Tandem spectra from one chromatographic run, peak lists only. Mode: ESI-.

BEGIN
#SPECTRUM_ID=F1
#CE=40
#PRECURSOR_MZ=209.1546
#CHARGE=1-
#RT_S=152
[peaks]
61.9885   8, 98.0999   3, 186.1303   4, 201.0281   7, 201.0714   34
202.0788   100, 203.0869   95, 209.1548   29
END

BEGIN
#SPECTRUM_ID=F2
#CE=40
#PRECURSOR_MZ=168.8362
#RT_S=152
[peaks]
79.9575   6, 94.9808   12, 144.1137   6, 168.8361   100
END

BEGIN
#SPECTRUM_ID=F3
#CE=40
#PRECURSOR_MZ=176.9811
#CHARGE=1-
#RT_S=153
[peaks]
59.0139   58, 98.0615   44, 132.9918   52, 176.9823   100
END

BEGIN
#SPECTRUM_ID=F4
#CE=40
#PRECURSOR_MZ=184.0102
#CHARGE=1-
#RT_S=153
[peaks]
61.9882   43, 99.0094   35, 104.0384   31, 127.8811   36, 184.0107   100
END

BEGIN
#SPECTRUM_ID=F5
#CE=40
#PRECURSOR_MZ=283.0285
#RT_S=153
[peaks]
59.0139   47, 70.0298   3, 82.0587   3, 201.0258   48, 201.0717   30
202.0788   100, 203.0870   90
END

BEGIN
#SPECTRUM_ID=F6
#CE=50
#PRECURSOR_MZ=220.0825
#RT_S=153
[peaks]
59.0140   4, 61.9884   26, 99.9263   6, 148.0539   4, 149.8313   3
201.0267   12, 201.0712   38, 202.0788   100, 203.0872   94
END

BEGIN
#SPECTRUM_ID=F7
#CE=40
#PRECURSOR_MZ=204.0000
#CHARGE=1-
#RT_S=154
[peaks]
53.9237   3, 59.0139   29, 60.0173   9, 61.9884   87, 94.1312   3
201.0250   9, 201.0717   32, 202.0287   3, 202.0788   100
END

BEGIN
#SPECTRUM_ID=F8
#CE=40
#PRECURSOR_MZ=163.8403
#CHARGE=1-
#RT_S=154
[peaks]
50.0003   6, 61.9890   6, 72.0093   8, 147.0458   24, 163.8404   100
END

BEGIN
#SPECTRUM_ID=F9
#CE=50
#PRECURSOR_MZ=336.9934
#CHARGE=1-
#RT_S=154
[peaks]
78.9592   3, 96.9698   4, 201.0259   9, 201.0714   41, 202.0788   100
203.0870   92, 219.0823   3
END

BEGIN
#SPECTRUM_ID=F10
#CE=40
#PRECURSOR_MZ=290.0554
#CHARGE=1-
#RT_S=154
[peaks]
50.0773   2, 59.0138   4, 148.0438   19, 150.8997   2, 201.0253   7
201.0711   43, 202.0267   3, 202.0788   94, 202.1026   5, 202.9780   3
203.0868   100, 248.0455   5, 290.0547   14
END

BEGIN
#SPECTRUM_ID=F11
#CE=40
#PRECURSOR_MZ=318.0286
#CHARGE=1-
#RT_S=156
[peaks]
100.9337   13, 116.9286   56, 123.1355   3, 126.9493   4, 201.0252   5
201.0717   36, 202.0788   100, 203.0868   96, 208.0074   4, 236.0044   5
238.0188   7, 251.9978   9, 282.0097   4, 318.0286   33
END

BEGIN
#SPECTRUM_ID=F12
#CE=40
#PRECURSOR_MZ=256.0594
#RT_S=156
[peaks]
113.0263   2, 201.0244   4, 201.0714   34, 202.0788   98, 203.0870   100
END

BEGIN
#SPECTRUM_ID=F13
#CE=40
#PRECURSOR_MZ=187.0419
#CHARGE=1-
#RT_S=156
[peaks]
71.0139   5, 115.0209   89, 187.0420   100
END

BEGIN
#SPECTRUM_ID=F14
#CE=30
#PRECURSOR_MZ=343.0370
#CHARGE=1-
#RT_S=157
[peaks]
85.9515   2, 158.9498   3, 172.0164   3, 201.0726   30, 202.0276   5
202.0788   100, 203.0869   94, 256.7219   2, 284.0196   8, 320.0379   5
331.1324   2
END

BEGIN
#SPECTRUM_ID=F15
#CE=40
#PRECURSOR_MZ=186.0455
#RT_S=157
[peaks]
71.0139   4, 114.0245   86, 115.0209   4, 186.0456   100
END

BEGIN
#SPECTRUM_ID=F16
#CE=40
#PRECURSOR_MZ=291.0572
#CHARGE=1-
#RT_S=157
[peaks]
89.0245   4, 127.9906   4, 129.0046   18, 130.0056   46, 185.9960   6
199.0102   8, 200.0115   40, 201.0251   20, 201.0719   18, 202.0274   100
202.0788   61, 203.0871   48
END

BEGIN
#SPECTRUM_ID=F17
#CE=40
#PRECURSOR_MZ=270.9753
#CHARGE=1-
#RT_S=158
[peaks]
115.0207   24, 131.0517   3, 154.9474   17, 180.9443   6, 198.9551   4
201.0715   43, 202.0788   100, 203.0866   98, 252.9647   8, 270.9756   98
END

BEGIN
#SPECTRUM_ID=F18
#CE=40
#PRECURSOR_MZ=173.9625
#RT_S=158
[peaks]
61.9884   100, 89.0247   6, 171.9740   3
END

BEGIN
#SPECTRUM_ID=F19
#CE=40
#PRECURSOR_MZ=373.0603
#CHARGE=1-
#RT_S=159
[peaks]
129.0046   26, 171.0154   16, 199.0100   18, 201.0258   60, 201.0717   35
202.0788   100, 203.0871   98, 241.0061   10, 259.0178   13, 261.0470   7
283.0185   9, 313.0317   7, 331.0387   9, 349.0482   21
END

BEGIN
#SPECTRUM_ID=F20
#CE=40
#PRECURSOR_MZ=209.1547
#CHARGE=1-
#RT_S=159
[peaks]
89.0250   4, 148.9686   9, 201.0244   4, 201.0720   27, 202.0788   100
203.0517   3, 203.0871   100, 209.1547   31
END

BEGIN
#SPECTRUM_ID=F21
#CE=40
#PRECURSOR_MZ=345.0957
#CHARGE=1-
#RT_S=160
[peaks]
59.0141   9, 63.0654   3, 173.0139   4, 201.0254   7, 201.0714   35
202.0259   5, 202.0788   100, 203.0235   9, 203.0871   91, 285.0138   7
303.0233   3, 321.0340   5
END

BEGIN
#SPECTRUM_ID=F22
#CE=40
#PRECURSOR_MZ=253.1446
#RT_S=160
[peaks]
171.0153   10, 201.0258   9, 201.0712   38, 202.0788   100, 203.0872   94
209.1330   3, 209.1544   17
END

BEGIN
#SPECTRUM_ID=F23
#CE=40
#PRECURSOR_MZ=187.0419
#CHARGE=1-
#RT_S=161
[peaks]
59.0140   3, 71.0139   4, 89.0244   5, 115.0209   88, 187.0420   100
END

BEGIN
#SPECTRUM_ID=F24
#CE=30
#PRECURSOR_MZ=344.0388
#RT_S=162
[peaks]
53.0054   2, 59.0139   12, 201.0253   18, 201.0714   34, 202.0275   20
202.0788   100, 203.0286   3, 203.0872   93, 284.0193   4, 302.0316   3
320.0390   4, 341.1263   2
END

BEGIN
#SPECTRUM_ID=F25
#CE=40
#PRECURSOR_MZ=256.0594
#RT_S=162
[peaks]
166.9928   2, 176.0285   4, 201.0261   5, 201.0714   34, 202.0788   100
203.0868   89
END

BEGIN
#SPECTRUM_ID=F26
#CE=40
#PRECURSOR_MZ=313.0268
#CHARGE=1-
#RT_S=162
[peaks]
55.9814   3, 59.0140   4, 72.9935   4, 87.0090   3, 89.0246   3
125.0101   3, 129.0046   30, 168.9996   5, 171.0150   100, 201.0253   7
201.0719   28, 202.0788   91, 203.0870   84, 313.0263   17
END

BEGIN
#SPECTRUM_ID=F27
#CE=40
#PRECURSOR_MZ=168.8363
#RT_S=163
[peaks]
72.0596   4, 94.9111   6, 139.1575   4, 168.8362   100
END

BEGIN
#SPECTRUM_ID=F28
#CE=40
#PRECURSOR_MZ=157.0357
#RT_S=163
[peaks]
59.0139   100, 112.9229   15, 114.9342   20, 153.9179   5, 157.0392   22
END

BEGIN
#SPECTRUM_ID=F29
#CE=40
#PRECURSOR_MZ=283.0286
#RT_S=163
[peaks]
59.0138   21, 129.0048   3, 171.0159   4, 201.0260   29, 201.0714   33
202.0271   3, 202.0788   100, 203.0870   93, 219.0834   2
END

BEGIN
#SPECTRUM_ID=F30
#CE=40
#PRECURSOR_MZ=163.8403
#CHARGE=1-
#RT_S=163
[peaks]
61.9887   6, 72.0095   9, 147.0457   13, 163.8404   100
END

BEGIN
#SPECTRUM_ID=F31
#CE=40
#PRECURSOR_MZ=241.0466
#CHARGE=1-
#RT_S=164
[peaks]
59.0141   8, 85.0837   2, 106.0301   8, 106.8477   2, 129.9040   2
197.1556   4, 201.0258   6, 201.0716   32, 202.0548   3, 202.0788   100
203.0871   89, 224.0204   7
END

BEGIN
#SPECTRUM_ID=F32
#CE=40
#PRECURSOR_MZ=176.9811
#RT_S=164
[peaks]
77.3042   39, 85.2986   41, 95.0482   36, 143.2123   44, 176.9814   100
END

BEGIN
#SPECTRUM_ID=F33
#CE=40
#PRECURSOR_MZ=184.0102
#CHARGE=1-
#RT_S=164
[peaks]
52.4217   61, 58.1347   45, 63.7252   38, 66.9610   49, 71.5730   43
87.7981   45, 180.4029   50, 184.0105   100
END

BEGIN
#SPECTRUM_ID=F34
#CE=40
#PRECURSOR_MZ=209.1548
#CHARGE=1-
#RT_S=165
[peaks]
59.0141   4, 61.9883   4, 148.9680   6, 201.0283   3, 201.0713   31
202.0282   3, 202.0535   3, 202.0788   100, 203.0871   92, 209.1553   18
END

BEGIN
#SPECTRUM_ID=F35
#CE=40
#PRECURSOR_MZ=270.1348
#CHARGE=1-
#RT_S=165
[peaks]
138.0683   3, 201.0265   4, 201.0715   37, 202.0788   100, 202.9748   3
203.0868   99, 207.1030   3, 270.1354   8
END

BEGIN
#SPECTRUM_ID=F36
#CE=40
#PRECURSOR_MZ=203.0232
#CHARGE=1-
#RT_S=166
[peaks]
59.0139   100, 61.0183   3, 159.0335   2, 161.0136   3, 201.0714   12
203.0232   13
END

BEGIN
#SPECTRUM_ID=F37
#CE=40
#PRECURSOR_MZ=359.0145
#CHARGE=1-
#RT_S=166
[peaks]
59.0139   22, 75.9370   2, 84.0133   2, 174.9931   8, 201.0257   14
201.0711   36, 202.0788   100, 203.0868   96, 217.0028   20
END

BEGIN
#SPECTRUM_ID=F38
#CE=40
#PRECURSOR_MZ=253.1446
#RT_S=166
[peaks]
128.9223   2, 171.0152   7, 201.0254   5, 201.0720   31, 202.0788   100
203.0869   90, 209.1553   9
END

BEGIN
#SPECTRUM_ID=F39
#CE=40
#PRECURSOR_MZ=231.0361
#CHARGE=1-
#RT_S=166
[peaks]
50.9412   3, 72.9930   4, 87.0088   3, 117.0049   3, 129.0045   19
168.9994   5, 171.0152   50, 201.0256   3, 201.0716   26, 202.0788   100
202.1029   4, 203.0872   92
END

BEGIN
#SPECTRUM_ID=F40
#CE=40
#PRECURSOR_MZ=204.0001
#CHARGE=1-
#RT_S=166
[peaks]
59.0139   12, 60.0171   3, 61.9884   56, 69.8961   2, 94.0619   3
201.0257   4, 201.0714   34, 202.0788   100
END

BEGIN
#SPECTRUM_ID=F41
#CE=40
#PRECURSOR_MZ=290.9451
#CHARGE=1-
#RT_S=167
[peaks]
100.9337   5, 116.9284   23, 201.0272   5, 201.0716   38, 202.0788   97
203.0522   3, 203.0870   100
END

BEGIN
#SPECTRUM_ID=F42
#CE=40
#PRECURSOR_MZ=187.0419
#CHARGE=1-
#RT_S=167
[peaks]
54.9649   7, 74.8944   7, 115.0209   80, 136.9049   7, 143.1196   12
149.9523   7, 187.0421   100
END

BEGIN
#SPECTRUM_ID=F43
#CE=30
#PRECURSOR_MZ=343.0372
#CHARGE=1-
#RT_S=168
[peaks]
54.0451   3, 59.0138   4, 173.9854   3, 201.0255   16, 201.0720   42
202.0276   12, 202.0788   99, 203.0871   100
END

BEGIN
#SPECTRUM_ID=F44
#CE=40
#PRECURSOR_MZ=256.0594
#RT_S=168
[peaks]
195.9270   5, 201.0248   3, 201.0714   40, 202.0788   99, 203.0277   2
203.0870   100
END

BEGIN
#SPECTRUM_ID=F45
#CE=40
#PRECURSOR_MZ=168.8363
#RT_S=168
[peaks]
81.6868   7, 104.3312   8, 119.2799   7, 168.8363   100
END

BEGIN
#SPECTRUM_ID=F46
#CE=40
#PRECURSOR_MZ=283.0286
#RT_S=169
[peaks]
59.0139   19, 75.0456   3, 194.1193   3, 201.0266   20, 201.0715   34
202.0788   100, 203.0867   97, 237.2121   3
END

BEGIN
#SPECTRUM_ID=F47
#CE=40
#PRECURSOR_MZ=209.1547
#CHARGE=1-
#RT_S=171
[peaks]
50.9006   2, 59.0143   3, 61.9886   4, 64.9320   2, 95.9187   4
119.9058   5, 201.0716   41, 202.0788   100, 203.0871   92, 209.1549   33
END

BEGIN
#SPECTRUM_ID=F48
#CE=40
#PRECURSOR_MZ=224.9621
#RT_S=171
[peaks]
61.9884   12, 76.0227   3, 95.9345   28, 96.9422   2, 139.9846   100
163.1136   3, 201.0257   2, 201.0712   27, 202.0788   71, 203.0870   59
END

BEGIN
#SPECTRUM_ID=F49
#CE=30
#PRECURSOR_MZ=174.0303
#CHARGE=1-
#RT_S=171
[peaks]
59.0141   97, 87.0094   43, 115.0037   79, 156.9449   100
END

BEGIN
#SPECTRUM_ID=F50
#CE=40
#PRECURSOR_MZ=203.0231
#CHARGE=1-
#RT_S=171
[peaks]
59.0139   100, 60.0174   3, 159.0340   4, 201.0717   22, 203.0234   15
END

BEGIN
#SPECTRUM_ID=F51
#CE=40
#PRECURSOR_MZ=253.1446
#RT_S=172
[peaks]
57.0607   3, 58.0442   3, 69.9880   3, 78.9592   18, 85.9652   3
96.9695   3, 171.0061   18, 201.0273   6, 201.0716   33, 202.0788   100
203.0872   94, 209.1558   18, 226.0480   24, 253.1472   5
END

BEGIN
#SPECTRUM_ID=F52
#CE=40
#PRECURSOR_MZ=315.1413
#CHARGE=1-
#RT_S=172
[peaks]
59.0138   4, 116.0719   23, 150.8513   3, 201.0715   37, 202.0788   100
203.0501   4, 203.0872   92, 315.1415   15
END

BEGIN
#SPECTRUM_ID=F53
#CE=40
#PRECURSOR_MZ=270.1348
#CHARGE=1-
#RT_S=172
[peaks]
195.1390   3, 201.0718   29, 202.0788   100, 203.0869   93, 253.2835   3
270.1360   7
END

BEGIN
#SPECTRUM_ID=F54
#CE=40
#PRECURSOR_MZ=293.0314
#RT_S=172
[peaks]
71.0136   3, 96.9605   9, 143.9493   4, 201.0716   32, 202.0788   100
203.0510   3, 203.0871   93, 220.1461   6, 221.1544   14, 233.0104   9
236.1048   17, 251.0202   8, 285.9585   3
END

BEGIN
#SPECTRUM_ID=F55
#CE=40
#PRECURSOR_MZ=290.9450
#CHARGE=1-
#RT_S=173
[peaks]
116.9286   36, 131.8223   2, 147.1867   3, 201.0291   4, 201.0724   27
202.0788   100, 203.0526   3, 203.0868   100, 290.9439   3
END

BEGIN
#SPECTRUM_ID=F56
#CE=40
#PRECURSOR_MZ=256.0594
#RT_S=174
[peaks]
167.0341   4, 180.9188   3, 201.0717   34, 202.0788   100, 203.0869   93
END

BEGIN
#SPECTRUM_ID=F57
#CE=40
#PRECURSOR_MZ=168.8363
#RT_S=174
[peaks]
94.9102   26, 157.0095   19, 168.8362   100
END

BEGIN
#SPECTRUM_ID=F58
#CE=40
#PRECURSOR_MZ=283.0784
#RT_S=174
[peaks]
59.0136   13, 61.9885   6, 122.9191   2, 201.0251   13, 201.0723   29
202.0788   100, 203.0871   92
END

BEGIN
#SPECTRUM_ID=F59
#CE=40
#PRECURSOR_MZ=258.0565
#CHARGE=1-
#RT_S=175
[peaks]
59.0141   4, 116.0718   14, 166.0172   3, 201.0715   29, 202.0788   100
202.9772   4, 203.0869   86, 220.1506   3
END

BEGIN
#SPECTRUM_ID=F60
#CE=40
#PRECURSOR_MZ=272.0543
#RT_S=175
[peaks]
116.0356   11, 181.1182   3, 201.0720   28, 202.0788   100, 203.0866   85
END

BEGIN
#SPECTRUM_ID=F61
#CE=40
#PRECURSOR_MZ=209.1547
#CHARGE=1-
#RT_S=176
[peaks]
56.0553   3, 59.0140   4, 79.9574   3, 80.9654   5, 110.9015   3
124.0074   25, 201.0717   33, 202.0788   100, 202.9795   3, 203.0871   90
209.1550   28
END

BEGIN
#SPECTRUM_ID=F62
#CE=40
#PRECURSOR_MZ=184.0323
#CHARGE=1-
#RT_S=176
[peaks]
54.0519   3, 61.9883   100, 178.9089   3
END

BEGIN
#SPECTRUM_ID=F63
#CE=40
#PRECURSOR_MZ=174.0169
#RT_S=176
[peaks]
53.7943   15, 61.9884   96, 64.8805   13, 76.6964   13, 93.4079   14
95.5589   13, 117.3350   13, 128.6339   13, 148.5339   15, 155.9466   100
END

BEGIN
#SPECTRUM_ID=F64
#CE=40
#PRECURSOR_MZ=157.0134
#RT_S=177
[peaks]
59.0139   100, 61.9882   11, 112.9228   15, 114.9344   16
END

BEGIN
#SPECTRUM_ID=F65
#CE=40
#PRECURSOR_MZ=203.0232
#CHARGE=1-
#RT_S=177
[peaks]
59.0140   100, 159.0350   3, 180.9770   2, 198.2310   2, 201.0720   31
203.0230   14
END

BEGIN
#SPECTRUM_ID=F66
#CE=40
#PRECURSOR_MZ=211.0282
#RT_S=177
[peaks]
59.0140   6, 79.9575   8, 107.9283   4, 201.0714   29, 202.0788   100
203.0867   92, 211.0278   21
END

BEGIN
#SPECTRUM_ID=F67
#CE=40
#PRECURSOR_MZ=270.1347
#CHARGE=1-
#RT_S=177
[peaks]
75.9814   3, 201.0712   40, 202.0788   100, 203.0511   3, 203.0867   100
249.2851   3, 270.1357   6
END

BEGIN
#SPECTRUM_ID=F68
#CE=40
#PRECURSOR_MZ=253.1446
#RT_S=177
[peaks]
124.0076   9, 193.0761   3, 201.0266   4, 201.0713   38, 202.0788   94
203.0869   100, 209.1548   11
END

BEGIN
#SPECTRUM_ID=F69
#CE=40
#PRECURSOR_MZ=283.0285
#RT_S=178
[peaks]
57.9049   3, 59.0138   23, 201.0263   25, 201.0719   35, 202.0788   100
203.0867   98
END

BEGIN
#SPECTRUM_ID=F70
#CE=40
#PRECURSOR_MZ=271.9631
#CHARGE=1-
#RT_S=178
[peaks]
53.0568   3, 82.0766   3, 88.0576   3, 114.0562   8, 166.9448   5
176.7955   3, 201.0222   3, 201.0719   34, 202.0788   100, 203.0869   84
229.9308   3
END

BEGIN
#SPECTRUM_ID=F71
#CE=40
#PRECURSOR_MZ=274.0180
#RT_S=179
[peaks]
99.0094   4, 126.1114   3, 129.0197   12, 189.0408   15, 201.0719   33
202.0788   100, 202.1028   5, 203.0871   95
END

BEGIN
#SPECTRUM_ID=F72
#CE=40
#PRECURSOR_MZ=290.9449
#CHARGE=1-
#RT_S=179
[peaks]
59.0142   5, 60.0510   3, 100.9336   4, 116.9287   39, 129.0570   3
201.0712   30, 202.0788   100, 202.1028   4, 203.0869   92, 249.0061   6
END

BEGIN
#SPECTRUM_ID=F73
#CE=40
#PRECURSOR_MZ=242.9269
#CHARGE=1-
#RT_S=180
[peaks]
100.9401   3, 128.8719   4, 162.9611   5, 201.0713   36, 202.0788   100
202.9792   3, 203.0870   93, 206.9509   13, 224.9610   8, 242.9280   12
END

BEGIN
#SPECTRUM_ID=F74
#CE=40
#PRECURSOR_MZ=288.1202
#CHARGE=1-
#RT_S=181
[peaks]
59.0139   4, 74.0250   4, 172.1101   7, 201.0713   35, 202.0788   100
203.0873   85, 212.9474   3, 258.1097   7, 288.1198   3
END

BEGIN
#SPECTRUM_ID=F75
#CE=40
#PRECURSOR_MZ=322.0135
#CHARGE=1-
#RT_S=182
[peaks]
63.9381   3, 70.0282   3, 114.0561   5, 201.0719   41, 202.0410   4
202.0788   100, 203.0872   100, 206.9517   10, 224.9614   5, 322.0132   4
END

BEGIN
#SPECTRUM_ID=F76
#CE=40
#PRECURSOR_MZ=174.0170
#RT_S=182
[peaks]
61.9885   70, 128.8973   22, 155.9469   100, 174.0154   22
END

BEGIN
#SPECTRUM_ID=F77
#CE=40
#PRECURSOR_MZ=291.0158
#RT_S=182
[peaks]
59.0139   5, 70.0328   3, 75.0721   2, 100.9342   6, 111.9407   3
116.9288   44, 170.0895   3, 201.0713   32, 202.0788   100, 203.0871   85
230.9940   3, 231.8811   4, 249.0058   9, 252.7611   3
END

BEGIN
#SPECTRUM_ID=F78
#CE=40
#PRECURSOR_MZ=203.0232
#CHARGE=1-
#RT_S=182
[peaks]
59.0138   100, 86.9264   3, 161.0118   4, 201.0713   46, 203.0236   17
END

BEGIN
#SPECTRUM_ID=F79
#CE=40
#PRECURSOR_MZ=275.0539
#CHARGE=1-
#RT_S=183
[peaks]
64.9099   2, 162.0577   3, 185.0503   3, 201.0719   30, 202.0788   100
203.0519   3, 203.0871   94, 257.8464   3
END

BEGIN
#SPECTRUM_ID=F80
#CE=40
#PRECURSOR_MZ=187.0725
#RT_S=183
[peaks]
87.4108   57, 89.4067   68, 101.0724   100, 115.0217   81, 115.4924   65
END

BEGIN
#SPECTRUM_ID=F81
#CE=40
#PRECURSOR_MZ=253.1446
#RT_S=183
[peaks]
162.8386   3, 201.0340   4, 201.0713   36, 202.0788   100, 203.0871   95
209.1555   15, 212.1707   3
END

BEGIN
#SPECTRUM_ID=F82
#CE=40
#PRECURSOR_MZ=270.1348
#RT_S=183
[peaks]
138.0701   3, 189.8356   2, 201.0716   36, 202.0788   100, 203.0869   96
270.1344   5
END

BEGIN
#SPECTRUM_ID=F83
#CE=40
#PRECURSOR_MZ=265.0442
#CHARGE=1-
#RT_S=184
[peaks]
61.9883   100, 96.9601   7, 180.0668   3, 201.0711   15, 202.0788   46
203.0870   37, 265.0456   3
END

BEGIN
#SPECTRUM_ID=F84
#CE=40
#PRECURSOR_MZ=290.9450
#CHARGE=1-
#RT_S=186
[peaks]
99.8880   2, 116.9289   29, 201.0312   2, 201.0716   41, 202.0788   100
203.0871   90, 209.9759   2, 290.9467   3
END

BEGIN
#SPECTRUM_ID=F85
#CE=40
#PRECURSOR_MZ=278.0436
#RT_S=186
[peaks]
74.0101   3, 98.9857   3, 151.8341   2, 163.0408   3, 180.0675   9
201.0715   36, 202.0514   4, 202.0788   100, 203.0869   89, 218.0232   5
END

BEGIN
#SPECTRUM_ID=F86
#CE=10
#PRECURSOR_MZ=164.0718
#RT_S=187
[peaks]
147.0454   52, 164.0725   100
END

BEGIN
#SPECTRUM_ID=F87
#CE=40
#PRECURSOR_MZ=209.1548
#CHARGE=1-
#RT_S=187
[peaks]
59.0142   3, 142.9996   3, 190.2328   2, 201.0294   2, 201.0717   36
202.0788   100, 203.0516   3, 203.0868   85, 209.1549   20
END

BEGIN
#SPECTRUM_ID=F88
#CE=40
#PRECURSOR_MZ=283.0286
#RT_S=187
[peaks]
59.0139   15, 201.0268   13, 201.0720   29, 202.0562   3, 202.0788   100
203.0874   92
END

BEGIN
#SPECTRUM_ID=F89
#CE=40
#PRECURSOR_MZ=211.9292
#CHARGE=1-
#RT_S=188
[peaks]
59.0139   8, 61.9021   3, 86.0236   3, 108.9263   5, 118.1061   3
152.9169   5, 167.9398   4, 201.0716   28, 202.0788   100, 203.0869   83
END

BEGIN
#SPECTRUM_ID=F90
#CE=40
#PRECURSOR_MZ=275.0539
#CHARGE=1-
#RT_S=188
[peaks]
59.0140   5, 69.0295   3, 77.8998   3, 89.0246   6, 137.1244   3
201.0713   40, 202.0788   100, 202.1026   4, 203.0869   90
END

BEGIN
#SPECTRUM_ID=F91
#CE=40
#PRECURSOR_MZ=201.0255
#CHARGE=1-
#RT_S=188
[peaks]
59.0139   100, 99.8882   5
END

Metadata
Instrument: Thermo Orbitrap Exploris 120
Run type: pooled QC
Sample: material: Colon; chromatography: HILIC; Premier ZHILIC column (2.1 × 100 mm, 1.7 μm)
Dataset: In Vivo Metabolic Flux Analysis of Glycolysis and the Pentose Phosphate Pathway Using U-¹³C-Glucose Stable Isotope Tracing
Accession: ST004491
